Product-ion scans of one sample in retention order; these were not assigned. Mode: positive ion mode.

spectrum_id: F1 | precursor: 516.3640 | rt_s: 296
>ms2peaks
516.3640, 2
514.3588, 24
498.3352, 5
497.3321, 20
303.2154, 2
221.1379, 1
177.1109, 2
172.1411, 11
171.1375, 100
133.0852, 5
89.0593, 4

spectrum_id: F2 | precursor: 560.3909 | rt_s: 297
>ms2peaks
560.3907, 3
558.3854, 54
543.3671, 2
542.3607, 7
541.3589, 26
303.2159, 2
221.1388, 1
177.1118, 3
172.1403, 11
171.1374, 100
133.0852, 6
89.0593, 4

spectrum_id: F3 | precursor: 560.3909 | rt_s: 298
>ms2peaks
560.3920, 3
558.3844, 45
543.3638, 1
542.3610, 6
541.3576, 22
419.2230, 1
303.2134, 1
215.1643, 1
177.1105, 3
172.1408, 11
171.1374, 100
133.0857, 5
89.0591, 5

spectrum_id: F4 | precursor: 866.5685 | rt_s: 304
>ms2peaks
866.5724, 72
862.5984, 2
850.5580, 3
849.5590, 4
479.3079, 2
393.2135, 2
371.2204, 2
221.1314, 2
215.1694, 2
172.1415, 7
171.1371, 100
153.1112, 2
133.0856, 12
89.0621, 6

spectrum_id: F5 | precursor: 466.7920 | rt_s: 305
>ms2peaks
347.1749, 4
303.2133, 4
295.1832, 3
289.1637, 3
277.0966, 7
229.1401, 4
177.1133, 6
172.1422, 9
171.1368, 100
166.0883, 3
145.0997, 4
133.0866, 8
127.1100, 4
89.0593, 9

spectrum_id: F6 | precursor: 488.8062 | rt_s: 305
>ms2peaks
487.3038, 9
480.2920, 4
479.2258, 5
411.2254, 5
387.1570, 4
247.1773, 5
229.1447, 4
199.1525, 4
172.1416, 16
171.1370, 100
161.0961, 5
133.0838, 15
89.0599, 19
79.0571, 4

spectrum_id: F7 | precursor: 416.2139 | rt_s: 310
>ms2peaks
416.2155, 3
414.3352, 10
414.2579, 1
409.1573, 3
295.1167, 1
281.1389, 4
215.1797, 2
161.1338, 2
136.0850, 2
135.0789, 12
133.0643, 4
120.0886, 13
119.0847, 100
107.0857, 4

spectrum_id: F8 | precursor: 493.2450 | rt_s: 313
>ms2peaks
493.2412, 100
491.3219, 21
444.1536, 28
435.2328, 19
374.2033, 13
336.6561, 14
299.2533, 12
254.9710, 12
234.1574, 12
232.1321, 13
213.1541, 13
175.1437, 13
149.0925, 15
119.0852, 15

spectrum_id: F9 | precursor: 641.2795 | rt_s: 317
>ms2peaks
641.2784, 100
639.3010, 72
581.2516, 8
579.2805, 18
521.2360, 15
519.2596, 12
339.2513, 9
323.2529, 7
260.1733, 8
200.1494, 7
199.1476, 20
185.1542, 12
129.0663, 7
125.0951, 7

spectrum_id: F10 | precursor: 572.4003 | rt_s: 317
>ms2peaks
572.4038, 85
570.4146, 12
570.2906, 18
569.2810, 14
556.3787, 14
555.3853, 10
555.2759, 12
335.2156, 14
314.2799, 11
313.2688, 16
199.1696, 14
189.1633, 10
187.1129, 11
185.1538, 100

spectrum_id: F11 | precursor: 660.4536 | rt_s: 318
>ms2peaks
660.4506, 41
658.4694, 15
657.4780, 32
657.3895, 15
643.4312, 17
349.2597, 17
291.2130, 26
234.1777, 16
233.1763, 48
185.1541, 100
177.1084, 15
175.1295, 23
117.0892, 68
89.0605, 31

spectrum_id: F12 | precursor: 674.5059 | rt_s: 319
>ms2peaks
674.5090, 100
672.4495, 17
671.4439, 17
671.4011, 21
671.3582, 27
365.2136, 15
353.1581, 15
291.2231, 26
241.1727, 16
221.1326, 21
197.1523, 17
183.1139, 17
175.1266, 20
104.0775, 15

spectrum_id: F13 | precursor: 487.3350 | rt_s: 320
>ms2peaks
485.3085, 100
484.2555, 29
469.3367, 24
460.2092, 22
446.2830, 30
445.2884, 27
427.2383, 22
419.1885, 37
247.1636, 25
227.1999, 22
173.1242, 35
161.1314, 33
161.0934, 21
151.1143, 22

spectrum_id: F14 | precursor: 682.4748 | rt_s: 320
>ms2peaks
680.4675, 58
679.4594, 100
679.3802, 8
649.4437, 8
647.4286, 6
371.1551, 5
358.1487, 6
357.1442, 20
339.2528, 13
323.2579, 19
321.2397, 11
277.2186, 8
133.0861, 10
89.0588, 5

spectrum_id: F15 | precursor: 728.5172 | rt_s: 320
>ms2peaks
728.5173, 14
726.5045, 27
725.3303, 24
694.4902, 9
433.2902, 12
416.2861, 18
415.2817, 100
339.2508, 9
335.2153, 24
322.2486, 10
321.2442, 8
185.1591, 14
133.0845, 14
89.0598, 7

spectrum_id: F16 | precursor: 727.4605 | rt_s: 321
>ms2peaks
725.3373, 15
693.4642, 6
665.3309, 5
433.2942, 15
416.2829, 25
415.2822, 100
358.2899, 6
357.2755, 7
339.2532, 8
336.2222, 8
335.2188, 24
323.2556, 11
253.2233, 5
89.0582, 5

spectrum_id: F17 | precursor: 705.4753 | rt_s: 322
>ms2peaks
375.2946, 5
374.2755, 6
373.2765, 21
358.2823, 21
357.2786, 100
356.2667, 5
355.2619, 14
339.2703, 4
338.2604, 4
337.2549, 6
247.1694, 4
215.1781, 7
173.1349, 5
135.1163, 4

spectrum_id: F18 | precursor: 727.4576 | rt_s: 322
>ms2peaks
725.3314, 11
724.3190, 5
693.4896, 5
433.2952, 11
416.2870, 26
415.2817, 100
414.2718, 9
413.2655, 40
358.2849, 7
335.2226, 18
324.2678, 7
323.2518, 9
321.2433, 5
279.2294, 4

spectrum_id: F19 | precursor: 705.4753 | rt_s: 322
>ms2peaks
375.2883, 10
374.2770, 13
373.2734, 68
358.2801, 22
357.2783, 100
356.2695, 12
355.2623, 38
339.2681, 13
338.2577, 5
337.2539, 17
275.2044, 5
247.1667, 5
215.1790, 4
213.1647, 5

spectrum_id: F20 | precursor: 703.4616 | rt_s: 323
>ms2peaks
375.2749, 10
374.2775, 26
373.2729, 100
358.2807, 24
357.2789, 76
356.2691, 25
355.2631, 88
339.2641, 7
337.2537, 32
270.2167, 9
269.2088, 9
247.1683, 8
171.1200, 8
147.1163, 7

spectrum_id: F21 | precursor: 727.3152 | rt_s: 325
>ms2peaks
727.3158, 100
725.3370, 36
724.3249, 12
723.4170, 9
667.2916, 14
665.3301, 7
607.2669, 7
415.2847, 41
414.2640, 12
413.2633, 53
397.2143, 6
339.2517, 6
323.2557, 11
225.1627, 13

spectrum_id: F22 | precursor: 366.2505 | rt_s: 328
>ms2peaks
366.2523, 7
345.2196, 7
327.2013, 11
242.1639, 4
177.1292, 4
172.1435, 13
171.1385, 100
166.0484, 6
148.0833, 4
121.0597, 3
118.0716, 4
107.0509, 3
99.0442, 4
91.0551, 3

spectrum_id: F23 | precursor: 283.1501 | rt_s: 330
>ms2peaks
283.1504, 100
281.1703, 5
271.1289, 4
265.2492, 7
203.1756, 5
192.9542, 4
177.0450, 5
154.9425, 6
136.9270, 8
134.0535, 5
133.0907, 4
107.0862, 7
89.0589, 5

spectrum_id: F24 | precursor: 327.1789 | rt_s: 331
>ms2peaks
327.1778, 100
311.1944, 5
307.2327, 10
275.1291, 5
208.1796, 7
189.1604, 5
169.0298, 7
139.0752, 5
137.0262, 6
133.0999, 7
132.0869, 5
107.0849, 8
95.0840, 6
83.0854, 7

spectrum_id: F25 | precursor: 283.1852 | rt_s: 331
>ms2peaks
283.1886, 100
272.1285, 4
262.1733, 3
207.1674, 4
207.0935, 3
200.1565, 4
193.1585, 4
141.8886, 3
141.0173, 3
137.1289, 3
135.1075, 4
129.0651, 3
98.9740, 3
84.0799, 3

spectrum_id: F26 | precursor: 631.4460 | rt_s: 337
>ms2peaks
631.4456, 25
615.4227, 1
614.4189, 6
613.4156, 19
331.2465, 1
243.1941, 1
201.1753, 1
200.1722, 11
199.1686, 100
177.1119, 3
133.0853, 6
89.0594, 5

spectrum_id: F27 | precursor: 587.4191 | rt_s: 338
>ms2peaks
587.4202, 11
570.3917, 5
569.3901, 14
331.2469, 1
201.1744, 2
200.1725, 12
199.1688, 100
177.1108, 2
133.0851, 6
89.0588, 4

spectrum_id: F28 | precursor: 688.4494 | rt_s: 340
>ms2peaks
688.4504, 60
685.4449, 5
671.4083, 7
669.4818, 5
653.4026, 5
635.4000, 11
325.2173, 5
258.1849, 5
235.1175, 5
227.2007, 6
200.1722, 9
199.1680, 100
147.0612, 6
89.0565, 9

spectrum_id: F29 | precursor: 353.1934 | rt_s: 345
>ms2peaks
353.1949, 100
351.2168, 27
351.1841, 5
335.2794, 9
294.1739, 4
293.1739, 12
291.1903, 6
218.1527, 4
202.0721, 3
195.1210, 12
154.1288, 4
151.1477, 18
101.0664, 4
95.0841, 8

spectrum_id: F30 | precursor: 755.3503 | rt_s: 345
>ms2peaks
755.3516, 100
753.3726, 87
752.3479, 8
695.3318, 32
694.3388, 9
693.3481, 15
635.3112, 15
515.2625, 10
453.2599, 10
281.2429, 10
183.1164, 8
177.1145, 10
159.1141, 8
87.0464, 8

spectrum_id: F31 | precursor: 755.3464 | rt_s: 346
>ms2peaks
755.3536, 100
753.4919, 17
753.3699, 84
751.4569, 11
695.3314, 28
694.3613, 18
693.3830, 12
693.3464, 16
635.3124, 18
635.1885, 10
633.3176, 13
453.2664, 14
313.2164, 12
199.1339, 10

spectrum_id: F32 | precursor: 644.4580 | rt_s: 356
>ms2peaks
644.4623, 55
642.4849, 14
642.3159, 13
641.4572, 6
641.3829, 7
641.3141, 33
627.4285, 7
301.2111, 15
298.2477, 12
214.1858, 11
213.1848, 100
177.1086, 7
133.0825, 16
89.0570, 10

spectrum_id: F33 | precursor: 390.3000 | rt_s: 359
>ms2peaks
390.3023, 100
372.2909, 10
358.2808, 4
357.2714, 9
355.2777, 4
275.2070, 6
207.1388, 4
187.1526, 5
177.1219, 8
163.1458, 7
161.1320, 4
147.1196, 5
135.1227, 6
133.1055, 7

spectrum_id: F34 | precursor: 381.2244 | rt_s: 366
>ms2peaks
381.2248, 100
379.2950, 8
379.2454, 4
365.2585, 5
321.1945, 12
263.2050, 5
171.1257, 5
165.0900, 5
151.0953, 7
135.0768, 4
125.0878, 6
121.1018, 4
97.0667, 4
91.0552, 5

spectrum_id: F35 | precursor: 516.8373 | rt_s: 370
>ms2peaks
516.8342, 7
508.3279, 4
323.2121, 4
228.2030, 15
227.2000, 100
210.1167, 3
188.1012, 5
183.1745, 3
177.1120, 11
165.0935, 4
133.0854, 15
121.0653, 4
89.0584, 17
85.1017, 3

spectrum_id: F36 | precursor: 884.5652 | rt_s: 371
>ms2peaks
884.5654, 100
882.5289, 2
882.0309, 1
881.6151, 2
881.5310, 3
880.6151, 4
683.3800, 3
229.2069, 2
228.2036, 4
227.1997, 6
133.0851, 1

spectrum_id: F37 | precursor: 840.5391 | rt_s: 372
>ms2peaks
840.5388, 100
838.0122, 2
837.5855, 3
837.5014, 2
836.5851, 4
639.3560, 3
229.2085, 2
228.2038, 4
227.1996, 5
133.0849, 1

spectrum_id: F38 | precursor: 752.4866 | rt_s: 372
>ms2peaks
752.4870, 100
748.5336, 1
551.3058, 3
228.2041, 3
227.2002, 3

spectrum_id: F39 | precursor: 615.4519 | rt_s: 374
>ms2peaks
615.4516, 20
599.4270, 1
598.4246, 6
597.4218, 19
359.2787, 1
229.2065, 1
228.2036, 15
227.2004, 100
221.1374, 1
177.1113, 3
133.0850, 5
89.0592, 4

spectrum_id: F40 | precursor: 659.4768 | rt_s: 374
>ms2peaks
659.4786, 17
642.4514, 4
641.4484, 11
597.4222, 2
463.2518, 1
359.2790, 1
229.2071, 1
228.2034, 14
227.2002, 100
177.1117, 2
133.0854, 5
89.0592, 5

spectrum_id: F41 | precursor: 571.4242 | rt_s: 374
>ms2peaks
571.4250, 11
554.3980, 5
553.3956, 16
359.2777, 1
229.2051, 1
228.2037, 15
227.2004, 100
177.1118, 2
133.0858, 4
89.0593, 3

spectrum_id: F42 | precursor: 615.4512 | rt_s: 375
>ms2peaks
615.4516, 21
599.4278, 1
598.4249, 6
597.4219, 19
553.3945, 2
359.2792, 1
229.2058, 1
228.2033, 15
227.2003, 100
221.1371, 1
177.1115, 3
133.0853, 5
89.0594, 4

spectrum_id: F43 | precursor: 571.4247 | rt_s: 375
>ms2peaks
571.4263, 11
555.4022, 1
554.3979, 5
553.3951, 16
229.2072, 2
228.2037, 15
227.2003, 100
177.1104, 2
133.0857, 4
89.0594, 4

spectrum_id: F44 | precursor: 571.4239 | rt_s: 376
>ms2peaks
571.4243, 12
555.3998, 1
554.3983, 6
553.3947, 20
359.2772, 1
229.2064, 2
228.2031, 15
227.2000, 100
177.1117, 3
133.0856, 4
89.0595, 3

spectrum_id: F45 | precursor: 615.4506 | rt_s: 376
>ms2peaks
615.4515, 15
598.4247, 5
597.4216, 14
553.3942, 2
229.2069, 2
228.2036, 16
227.2002, 100
177.1118, 2
133.0854, 5
89.0593, 4

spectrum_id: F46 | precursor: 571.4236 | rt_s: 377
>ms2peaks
571.4244, 10
555.4005, 1
554.3970, 5
553.3946, 16
229.2070, 1
228.2033, 15
227.2002, 100
177.1112, 2
133.0854, 4
89.0591, 4

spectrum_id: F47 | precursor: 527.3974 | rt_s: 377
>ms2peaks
527.3981, 6
511.3737, 1
510.3713, 6
509.3681, 17
229.2050, 1
228.2030, 15
227.1998, 100
177.1103, 2
133.0848, 3
89.0593, 3

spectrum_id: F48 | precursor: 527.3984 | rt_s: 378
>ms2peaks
527.3984, 5
510.3719, 5
509.3686, 17
229.2061, 2
228.2038, 15
227.2003, 100
177.1117, 2
133.0852, 3
89.0594, 3

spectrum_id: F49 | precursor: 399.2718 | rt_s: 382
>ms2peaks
399.2714, 100
397.2714, 13

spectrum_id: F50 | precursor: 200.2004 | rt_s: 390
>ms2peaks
200.2015, 100
163.1536, 7
95.0888, 5
84.0817, 6
83.0864, 11

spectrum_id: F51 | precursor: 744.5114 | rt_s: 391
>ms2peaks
744.5132, 62
742.4641, 17
741.4805, 33
741.3455, 8
309.2808, 9
242.2147, 6
241.2153, 19
240.1766, 6
227.2005, 31
177.1134, 6
172.1359, 8
171.1372, 100
143.1047, 65
133.0823, 18

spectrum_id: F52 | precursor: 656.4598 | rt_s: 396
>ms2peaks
656.4629, 85
654.4115, 16
654.3745, 16
653.8849, 11
653.4152, 52
653.3442, 19
321.2385, 9
309.2794, 9
241.2170, 16
227.1967, 27
171.1371, 100
146.0947, 9
143.1052, 86
133.0812, 9

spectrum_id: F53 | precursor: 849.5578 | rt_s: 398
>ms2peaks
849.5540, 100
848.0386, 2
846.6023, 4
845.6029, 7
811.5860, 2
794.4451, 2
551.3052, 3
371.2307, 2
326.2768, 4
307.2609, 2
227.2041, 3
185.1344, 2
133.1031, 2
133.0851, 4

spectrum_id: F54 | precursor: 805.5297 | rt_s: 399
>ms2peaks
805.5287, 100
803.9961, 1
803.5880, 2
803.5065, 2
802.5868, 3
801.5547, 4
751.3961, 2
729.4076, 2
449.3126, 1
326.2741, 3
325.2758, 3
227.2035, 3
199.1398, 1
157.1020, 1

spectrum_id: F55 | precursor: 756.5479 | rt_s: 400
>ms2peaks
756.5500, 100
754.4097, 40
753.4001, 53
721.5120, 14
693.3829, 13
326.2798, 16
325.2735, 78
307.2637, 59
227.2029, 13
199.1346, 12
183.1371, 19
177.1127, 12
133.0839, 25
89.0580, 17

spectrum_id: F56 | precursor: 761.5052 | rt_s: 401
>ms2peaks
761.5028, 100
759.9816, 3
758.5565, 3
757.5617, 1
723.5156, 2
645.3622, 2
326.2663, 1
325.2716, 3
321.2437, 2
308.2665, 2
307.2624, 2
177.1145, 2
133.0854, 4
89.0582, 3

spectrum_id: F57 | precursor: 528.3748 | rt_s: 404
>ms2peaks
528.3723, 5
526.4311, 4
526.3442, 5
525.3487, 4
525.2990, 4
522.3304, 6
509.3927, 4
337.2317, 4
256.2325, 16
255.2307, 100
227.1991, 4
177.1110, 6
133.0854, 11
89.0598, 18

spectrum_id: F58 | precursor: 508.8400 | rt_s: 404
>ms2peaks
508.8384, 4
507.2951, 4
500.8322, 4
500.3224, 5
497.8475, 3
256.2356, 17
255.2310, 100
221.1357, 2
211.2056, 5
210.1190, 3
188.1007, 5
177.1120, 5
133.0840, 8
89.0588, 11

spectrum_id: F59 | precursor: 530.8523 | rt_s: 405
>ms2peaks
530.8540, 9
529.3353, 12
529.2969, 6
522.3390, 9
257.2370, 3
256.2337, 20
255.2315, 100
254.1428, 4
221.1365, 4
188.1043, 4
177.1119, 5
166.0893, 5
133.0865, 11
89.0581, 4

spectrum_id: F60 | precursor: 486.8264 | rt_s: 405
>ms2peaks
486.8329, 3
485.3023, 5
478.3093, 2
256.2333, 17
255.2314, 100
254.1394, 3
221.1372, 2
211.2025, 5
188.1039, 2
177.1134, 5
133.0873, 10
97.1029, 2
90.0641, 2
89.0589, 10

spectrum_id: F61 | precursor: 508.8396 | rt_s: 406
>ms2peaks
508.8427, 5
507.2934, 3
500.8307, 3
500.3321, 9
395.2223, 2
293.2019, 3
256.2343, 18
255.2319, 100
227.1999, 6
211.2036, 7
177.1137, 5
133.0876, 8
95.0871, 3
89.0592, 10

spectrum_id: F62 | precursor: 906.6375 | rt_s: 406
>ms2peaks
906.6399, 52
890.6068, 1
889.6103, 3
299.2605, 2
257.2383, 1
256.2350, 21
255.2315, 100
221.1358, 1
177.1114, 3
133.0851, 9
89.0593, 5
87.0434, 1

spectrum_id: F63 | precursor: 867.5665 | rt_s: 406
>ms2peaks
867.5676, 100
865.6172, 1
864.6191, 4
864.5425, 1
863.6135, 5
863.5264, 1
639.3567, 1
257.2346, 1
256.2353, 7
255.2312, 12
133.0849, 1
89.0577, 1

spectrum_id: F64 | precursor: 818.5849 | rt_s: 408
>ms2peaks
818.5858, 94
802.5599, 3
801.5601, 8
595.3295, 1
299.2574, 1
257.2379, 1
256.2348, 17
255.2315, 100
177.1112, 3
133.0852, 7
89.0595, 5

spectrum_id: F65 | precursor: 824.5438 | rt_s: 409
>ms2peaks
824.5443, 100
821.5994, 1
820.5914, 3
595.3313, 2
256.2346, 3
255.2314, 3

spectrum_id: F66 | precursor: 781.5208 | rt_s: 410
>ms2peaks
781.5211, 10
779.5145, 100
551.3039, 1

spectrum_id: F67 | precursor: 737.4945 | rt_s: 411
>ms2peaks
737.4946, 10
735.4882, 100
507.2761, 1

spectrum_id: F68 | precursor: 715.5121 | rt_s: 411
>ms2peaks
715.5140, 1
713.5052, 13
387.3105, 3
299.2575, 1
257.2375, 2
256.2350, 18
255.2316, 100
221.1381, 2
177.1118, 5
133.0853, 8
89.0595, 5

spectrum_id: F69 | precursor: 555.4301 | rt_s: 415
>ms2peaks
555.4295, 6
538.4053, 5
537.4003, 14
257.2380, 2
256.2352, 16
255.2316, 100
177.1114, 1
133.0850, 3
89.0597, 2

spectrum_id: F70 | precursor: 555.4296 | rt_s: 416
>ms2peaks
555.4299, 10
539.4066, 1
538.4036, 6
537.4000, 22
257.2385, 2
256.2347, 17
255.2316, 100
177.1111, 2
133.0852, 3
89.0596, 2

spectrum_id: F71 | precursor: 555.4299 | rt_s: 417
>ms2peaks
555.4296, 7
538.4036, 5
537.4000, 16
257.2383, 2
256.2346, 16
255.2315, 100
177.1118, 1
133.0852, 3
89.0596, 2

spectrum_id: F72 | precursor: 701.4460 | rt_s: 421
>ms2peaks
701.4467, 100
698.4955, 1
563.3002, 8
547.3087, 4
507.3200, 2
228.2066, 1
227.1996, 2
216.1310, 2
215.1266, 5
200.1376, 2
199.1323, 12
133.0864, 3
127.0767, 1
89.0589, 2

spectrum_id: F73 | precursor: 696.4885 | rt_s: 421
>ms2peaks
696.4912, 65
694.4160, 9
693.4752, 7
692.4647, 5
635.3732, 7
515.3327, 5
281.2469, 5
259.1510, 6
228.2045, 18
227.1999, 100
215.1271, 58
199.1331, 26
197.1180, 9
133.0865, 5

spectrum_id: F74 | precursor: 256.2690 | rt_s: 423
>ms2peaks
254.2200, 33
220.2182, 24
219.2096, 27
161.1266, 46
151.1454, 42
143.9956, 29
113.1334, 35
107.0806, 33
102.0900, 70
95.0866, 39
88.0710, 100

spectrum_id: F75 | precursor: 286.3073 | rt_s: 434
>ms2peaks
268.2993, 61
263.0002, 71
243.2318, 71
241.1908, 57
230.8529, 75
154.9439, 100
85.1051, 89

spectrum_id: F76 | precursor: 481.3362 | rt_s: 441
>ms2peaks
309.1892, 3
285.2674, 3
284.2657, 22
283.2622, 100
265.1614, 3
239.2367, 4
221.1379, 6
177.1112, 16
155.0986, 3
134.0892, 2
133.0850, 26
124.0815, 2
89.0597, 25
87.0438, 3

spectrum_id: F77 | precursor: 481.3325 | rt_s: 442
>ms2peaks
285.2685, 3
284.2666, 17
283.2622, 100
239.2407, 3
221.1378, 2
178.1171, 2
177.1115, 12
175.0925, 2
155.1007, 2
134.0875, 2
133.0852, 17
95.0868, 2
89.0592, 20
87.0438, 5

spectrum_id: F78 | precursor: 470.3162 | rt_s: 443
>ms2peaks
470.3202, 9
377.2190, 5
351.2003, 4
284.2664, 16
283.2614, 100
240.2365, 4
239.2375, 10
221.1385, 7
210.1133, 4
188.1052, 7
159.0920, 4
133.0845, 6
95.0839, 6
89.0598, 12

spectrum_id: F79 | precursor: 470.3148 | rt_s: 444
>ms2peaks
470.3198, 11
329.2291, 2
284.2665, 20
283.2621, 100
244.1500, 3
239.2340, 8
221.1407, 4
188.0644, 3
177.1093, 8
133.0863, 5
123.1186, 4
102.0669, 2
95.0863, 3
89.0589, 8

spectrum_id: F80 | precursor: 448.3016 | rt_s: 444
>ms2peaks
371.3080, 8
284.2677, 31
283.2624, 100
283.1862, 7
239.2388, 23
221.1366, 8
177.1213, 6
171.1378, 29
133.0804, 11
109.0991, 10
99.1150, 10
98.9836, 8
95.0797, 7
81.0683, 8

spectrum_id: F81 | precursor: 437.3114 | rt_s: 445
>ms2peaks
434.7766, 6
432.5142, 3
417.3512, 3
377.2592, 3
284.2675, 21
283.2628, 100
239.2357, 8
177.1095, 11
133.0868, 31
98.9835, 10
89.0594, 26
87.0441, 4
85.1032, 3
83.0852, 3

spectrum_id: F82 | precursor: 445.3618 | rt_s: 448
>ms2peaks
428.3465, 9
427.3556, 28
400.3245, 9
374.2234, 7
325.1736, 7
284.2632, 19
283.2655, 100
283.2248, 10
261.0122, 8
176.0809, 7
165.0920, 35
109.1002, 7
98.9792, 10
97.0976, 7

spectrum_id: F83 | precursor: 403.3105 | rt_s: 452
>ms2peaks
379.0639, 3
320.8044, 3
309.2025, 5
284.2680, 37
283.2613, 100
256.2332, 3
255.2307, 6
240.1295, 4
223.1157, 4
195.1123, 3
166.0839, 12
135.1184, 4
107.0842, 4
103.0345, 3

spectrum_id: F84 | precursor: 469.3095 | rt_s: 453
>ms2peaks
469.3131, 100
467.5471, 6
466.5403, 12
419.3372, 4
415.3512, 4
367.7115, 3
367.3621, 3
349.2878, 3
283.2621, 10
257.0498, 3
177.1143, 3
133.0805, 3
98.9832, 4
89.0586, 3

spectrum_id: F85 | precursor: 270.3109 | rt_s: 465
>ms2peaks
97.0805, 92
95.0816, 100
86.1036, 68

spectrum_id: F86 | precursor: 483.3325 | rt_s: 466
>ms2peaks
483.3284, 24
481.4305, 1
481.3495, 100
474.3871, 1
415.3589, 2
402.0635, 2
309.2783, 2
302.9384, 1
227.1973, 2
227.1130, 2
224.1133, 1
205.1199, 2
130.0816, 1
89.0611, 1

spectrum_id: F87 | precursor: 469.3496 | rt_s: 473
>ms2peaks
469.3486, 100
467.5351, 9
466.5386, 24
466.4886, 6
287.9165, 5
228.2024, 8
177.1073, 6
175.1153, 6
175.0973, 5
171.1402, 14
171.1150, 4
133.0834, 4
95.0755, 6
89.0627, 4

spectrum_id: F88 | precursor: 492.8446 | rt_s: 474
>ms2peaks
312.2972, 17
311.2936, 100
297.2807, 3
267.2662, 4
265.1622, 2
227.1983, 5
210.1203, 2
199.1201, 2
177.1123, 8
155.0979, 2
133.0853, 16
109.0991, 2
89.0589, 21
87.0433, 3

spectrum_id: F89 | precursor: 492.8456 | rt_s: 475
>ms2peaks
312.2978, 14
311.2938, 100
297.2764, 2
267.2643, 4
227.1980, 3
221.1377, 3
199.1192, 2
177.1112, 9
175.0979, 2
155.0984, 3
133.0864, 14
124.0794, 2
89.0585, 14
87.0443, 2

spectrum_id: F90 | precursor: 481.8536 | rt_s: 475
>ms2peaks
480.3023, 5
443.3745, 2
313.2943, 3
312.2984, 20
311.2939, 100
309.2784, 3
267.2640, 3
227.1966, 5
210.1118, 2
177.1064, 2
166.0712, 3
133.0837, 8
95.0846, 5
89.0594, 8

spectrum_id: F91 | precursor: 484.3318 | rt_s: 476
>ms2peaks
481.2648, 3
421.2320, 3
351.1987, 3
314.3015, 3
312.2961, 27
311.2939, 100
267.2677, 12
210.1155, 2
188.1055, 3
166.0878, 6
133.0870, 8
97.1021, 5
95.0832, 4
89.0592, 5

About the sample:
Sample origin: Homo sapiens
Mass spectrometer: maXis
Preparation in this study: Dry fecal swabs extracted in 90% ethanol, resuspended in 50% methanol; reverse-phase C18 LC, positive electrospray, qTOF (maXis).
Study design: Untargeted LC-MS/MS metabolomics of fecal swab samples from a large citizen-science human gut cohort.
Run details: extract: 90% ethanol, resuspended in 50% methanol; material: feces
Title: AmericanGut3K dataset
Tags: Fecal
